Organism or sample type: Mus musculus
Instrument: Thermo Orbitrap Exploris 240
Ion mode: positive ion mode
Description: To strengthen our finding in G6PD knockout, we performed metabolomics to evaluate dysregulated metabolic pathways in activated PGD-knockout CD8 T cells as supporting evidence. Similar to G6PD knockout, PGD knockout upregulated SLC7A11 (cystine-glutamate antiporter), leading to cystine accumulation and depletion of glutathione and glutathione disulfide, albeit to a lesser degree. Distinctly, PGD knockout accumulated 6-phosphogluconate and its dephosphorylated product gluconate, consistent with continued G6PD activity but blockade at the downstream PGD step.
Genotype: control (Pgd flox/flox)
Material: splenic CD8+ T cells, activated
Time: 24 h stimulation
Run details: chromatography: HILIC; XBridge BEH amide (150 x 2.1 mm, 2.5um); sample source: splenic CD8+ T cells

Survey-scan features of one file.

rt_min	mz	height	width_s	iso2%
2.64	224.186	2.3e5	4	-
2.64	438.128	2.1e5	6	-
2.64	440.359	2.1e5	4	-
2.64	144.138	1.7e5	13	-
2.64	598.489	1.4e5	4	-
2.64	474.250	1.2e5	4	-
2.64	348.238	1.2e5	17	-
2.64	376.269	1.2e5	8	-
2.64	183.138	9.8e4	18	-
2.64	218.153	7.0e4	4	-
2.64	151.011	6.9e4	10	-
2.66	233.915	5.6e5	14	-
2.66	235.913	5.2e5	14	-
2.66	464.283	2.6e5	5	-
2.66	482.294	1.9e5	4	-
2.66	149.013	1.7e5	14	-
2.66	278.175	1.7e5	4	-
2.66	545.362	1.5e5	4	-
2.66	268.212	1.1e5	7	-
2.66	320.243	7.6e4	10	-
2.66	290.232	6.4e4	9	-
2.66	180.080	6.2e4	4	-
2.67	628.500	4.8e5	7	-
2.67	176.070	3.5e5	5	-
2.67	300.181	2.0e5	8	-
2.67	360.311	1.9e5	8	-
2.67	393.159	1.7e5	4	-
2.67	408.195	1.3e5	7	-
2.67	357.088	1.0e5	4	-
2.67	193.085	9.5e4	4	-
2.67	426.343	5.6e4	4	-
2.69	297.133	5.9e5	5	-
2.69	330.191	2.5e5	5	-
2.71	301.212	1.8e5	4	-
2.71	484.384	1.5e5	7	-
2.71	214.180	1.2e5	6	-
2.71	412.327	6.7e4	4	-
2.73	190.089	4.0e5	6	-
2.73	672.526	3.9e5	5	-
2.73	288.253	3.5e5	5	-
2.73	431.207	3.4e5	4	-
2.73	174.112	2.3e5	5	-
2.73	154.122	2.0e5	6	-
2.73	142.086	1.9e5	4	-
2.73	528.411	1.9e5	5	-
2.73	470.369	1.2e5	4	-
2.73	542.427	9.6e4	7	-
2.73	498.400	9.4e4	7	-
2.73	237.911	9.3e4	12	-
2.73	269.211	8.1e4	6	-
2.73	701.232	7.9e4	7	-
2.73	350.253	7.7e4	6	-
2.73	424.306	6.8e4	7	-
2.73	232.190	6.7e4	5	-
2.73	647.459	5.8e4	5	-
2.74	163.133	5.1e5	9	-
2.74	448.233	4.0e5	6	-
2.74	294.191	2.9e5	5	-
2.74	766.560	2.5e5	5	-
2.74	716.552	2.4e5	5	-
2.74	761.376	1.9e5	4	-
2.74	388.269	1.4e5	7	-
2.74	665.208	1.3e5	4	-
2.74	243.170	1.2e5	4	-
2.74	780.570	1.2e5	5	-
2.74	639.229	1.1e5	4	-
2.74	701.279	1.1e5	5	-
2.74	174.128	9.9e4	4	-
2.74	208.169	8.9e4	7	-
2.74	387.104	8.6e4	4	-
2.74	364.109	8.6e4	4	-
2.74	228.170	8.0e4	8	-
2.74	212.164	7.8e4	9	-
2.74	183.168	6.5e4	22	-
2.74	324.218	6.0e4	6	-
2.74	776.233	6.0e4	4	-
2.74	180.138	5.9e4	4	-
2.74	184.152	5.8e4	4	-
2.74	192.138	5.8e4	5	-
2.74	223.063	5.6e4	8	-
2.74	489.260	5.2e4	4	-
2.74	370.180	5.2e4	6	-
2.74	298.202	5.1e4	7	-
2.76	702.537	5.1e5	5	-
2.76	831.272	3.4e5	5	55
2.76	368.228	2.9e5	5	-
2.76	688.284	2.5e5	5	-
2.76	306.192	2.1e5	6	-
2.76	686.232	2.0e5	7	-
2.76	146.118	1.9e5	5	-
2.76	332.280	1.5e5	6	-
2.76	207.159	1.4e5	6	-
2.76	296.186	1.4e5	4	-
2.76	312.216	1.3e5	7	-
2.76	442.337	1.2e5	4	-
2.76	202.144	1.2e5	6	-
2.76	533.359	1.1e5	16	-
2.76	308.208	1.1e5	6	-
2.76	382.243	1.0e5	4	-
2.76	572.437	1.0e5	4	-
